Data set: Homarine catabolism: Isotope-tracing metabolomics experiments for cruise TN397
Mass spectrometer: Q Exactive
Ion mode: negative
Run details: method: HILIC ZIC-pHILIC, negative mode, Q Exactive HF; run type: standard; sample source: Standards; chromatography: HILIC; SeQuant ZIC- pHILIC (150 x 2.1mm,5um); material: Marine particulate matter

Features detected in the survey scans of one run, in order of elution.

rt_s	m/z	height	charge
882	93.0196	7.2e4	-
882	229.0844	4.9e4	-
882	188.0937	4.6e4	-
882	237.1245	4.2e4	-
882	146.0464	3.9e4	-
882	160.0703	3.9e4	-
883	68.0243	6.1e4	-
883	176.0572	4.0e4	-
884	61.0269	7.8e4	-
884	150.9587	4.9e4	-
885	112.9982	1.4e5	-
885	133.9842	1.3e5	-
886	141.0297	4.2e4	-
888	214.0798	6.5e4	-
890	87.0440	2.5e5	-
890	61.0018	1.7e5	-
890	137.0541	4.9e4	-
890	137.0711	4.3e4	-
891	191.0193	3.1e5	-
891	61.0167	4.3e5	-
891	611.1452	2.2e5	1
891	230.9996	7.3e4	-
891	199.0620	4.7e4	-
891	239.1058	4.6e4	-
891	89.9798	4.1e4	-
892	210.0592	1.0e5	-
892	212.9890	9.1e4	-
892	141.0006	6.0e4	-
892	157.0115	5.4e4	-
892	180.0774	4.9e4	-
894	178.9501	9.0e4	-
894	111.0077	6.8e4	-
895	214.0813	6.9e4	-
895	103.0390	4.6e4	-
895	146.0463	4.5e4	-
895	96.0444	4.3e4	-
896	344.0408	1.4e5	-
896	305.0691	8.0e4	-
896	93.0196	5.4e4	-
896	182.0467	4.3e4	-
897	689.0886	1.7e5	1
898	79.9562	1.7e5	-
898	139.9692	4.0e4	-
899	97.9584	5.6e4	-
899	205.1595	5.3e4	-
900	98.9548	2.8e5	-
900	61.0094	6.5e4	-
900	162.0302	4.1e4	-
901	136.9392	3.6e5	-
901	152.9169	1.1e5	-
901	138.9368	6.2e4	-
902	61.0011	3.7e5	-
902	61.0270	8.4e4	-
902	184.9852	6.8e4	-
902	227.0697	5.0e4	-
903	118.9410	6.9e4	-
904	87.0440	2.7e5	-
904	101.0597	2.0e5	-
904	103.9979	1.8e5	-
904	129.0548	4.8e4	-
905	194.9303	8.7e4	-
905	216.8969	6.3e4	-
905	80.9157	5.6e4	-
905	83.0321	5.0e4	-
905	252.9213	4.0e4	-
907	61.0359	1.1e5	-
907	61.0040	1.0e5	-
907	210.9080	5.1e4	-
907	214.0812	4.1e4	-
907	227.1051	4.0e4	-
907	107.0240	4.1e5	-
907	191.0933	1.1e5	-
907	119.0479	4.8e4	-
907	94.9632	4.7e4	-
907	108.0323	4.6e4	-
907	127.0140	4.2e4	-
907	149.0825	4.1e4	-
908	125.0347	2.4e5	-
908	117.0198	1.2e5	-
908	185.0828	9.6e4	-
908	177.0413	7.0e4	-
908	135.0191	6.0e4	-
908	160.0702	5.1e4	-
908	226.0733	4.4e4	-
908	158.0546	3.9e4	-
909	184.0624	1.4e5	-
909	159.0306	8.0e4	-
909	141.0199	4.0e4	-
911	176.9319	4.8e4	-
911	181.0727	3.8e4	-
912	92.0324	1.1e5	-
912	80.0243	5.6e4	-
912	185.0464	5.4e4	-
912	152.0823	4.3e4	-
912	217.0727	3.8e4	-
913	111.0554	3.8e5	-
913	162.0778	1.2e5	-
913	149.0542	8.8e4	-
913	228.0890	8.8e4	-
913	109.0508	4.4e4	-
913	164.0573	4.4e4	-
913	124.0588	4.0e4	-
914	204.0888	7.0e4	-
915	114.0186	1.9e5	-
915	187.0814	4.8e4	-
915	165.0411	4.3e4	-
915	201.0891	3.9e4	-
916	61.0040	7.9e4	-
916	255.1003	4.3e4	-
917	61.0173	3.2e5	-
917	96.0080	1.4e5	-
917	211.0736	5.3e4	-
917	61.0107	5.2e4	-
917	141.0661	5.1e4	-
917	100.9982	4.0e4	-
918	213.0893	9.1e4	-
918	61.0269	8.7e4	-
918	214.0799	7.0e4	-
918	155.0356	6.6e4	-
918	110.0369	4.6e4	-
918	224.0941	4.5e4	-
918	207.9531	3.9e4	-
919	95.0604	9.0e4	-
919	193.0727	7.7e4	-
919	92.0131	5.9e4	-
919	112.9845	4.4e4	-
919	237.1245	4.2e4	-
920	61.9960	4.6e5	-
920	171.0670	4.3e5	-
920	96.0556	2.1e5	-
920	161.0826	1.1e5	-
920	232.0841	5.8e4	-
920	243.1001	5.4e4	-
920	155.0454	4.9e4	-
920	164.0652	4.7e4	-
920	141.0297	4.7e4	-
920	121.0398	3.2e5	-
920	138.0664	3.0e5	-
920	173.0826	2.2e5	-
920	172.0623	2.1e5	-
920	135.0555	1.6e5	-
920	135.0667	1.5e5	-
920	179.0570	1.3e5	-
920	138.0300	1.3e5	-
920	225.0893	9.6e4	-
920	183.0671	9.4e4	-
920	200.0939	8.9e4	-
920	148.0621	8.4e4	-
920	147.0556	6.5e4	-
920	162.0302	6.1e4	-
920	126.0663	6.0e4	-
920	242.1048	5.2e4	-
920	199.0621	4.9e4	-
920	141.0198	4.5e4	-
920	172.9574	4.5e4	-
920	215.0936	4.2e4	-
920	168.0773	4.1e4	-
921	88.9869	9.0e4	-
922	61.0361	7.7e4	-
923	176.0653	4.0e4	-
923	94.9632	3.9e4	-
924	156.9424	5.8e4	-
924	203.0572	4.3e4	-
924	82.0481	4.2e4	-
925	107.0369	8.4e4	-
925	213.0736	5.2e4	-
925	93.0003	4.7e4	-
926	61.0011	3.6e5	-
926	127.0140	5.7e4	-
926	218.1049	4.6e4	-
927	149.9619	4.0e4	-
928	176.0573	7.4e4	-
928	109.0033	4.9e4	-
928	135.0384	4.6e4	-
929	61.9960	4.2e5	-
929	61.0101	4.4e4	-
930	207.0885	4.5e4	-
931	208.9496	4.8e4	-
932	198.0782	1.7e5	-
932	176.0459	6.9e4	-
932	146.0464	5.2e4	-
933	153.0662	4.7e4	-
933	107.0240	3.7e5	-
933	66.0166	5.8e4	-
933	125.0711	5.6e4	-
933	157.0115	4.7e4	-
934	112.0506	5.6e4	-
934	182.0468	5.3e4	-
934	199.0621	5.1e4	-
934	134.0462	4.4e4	-
934	232.0840	4.2e4	-
934	61.0079	4.0e4	-
934	222.9295	4.0e4	-
935	166.9649	1.9e5	-
935	227.0694	4.8e4	-
935	187.0733	4.7e4	-
936	61.0166	4.8e5	-
936	112.0029	3.9e4	-
936	122.0238	3.8e4	-
937	149.0826	4.3e4	-
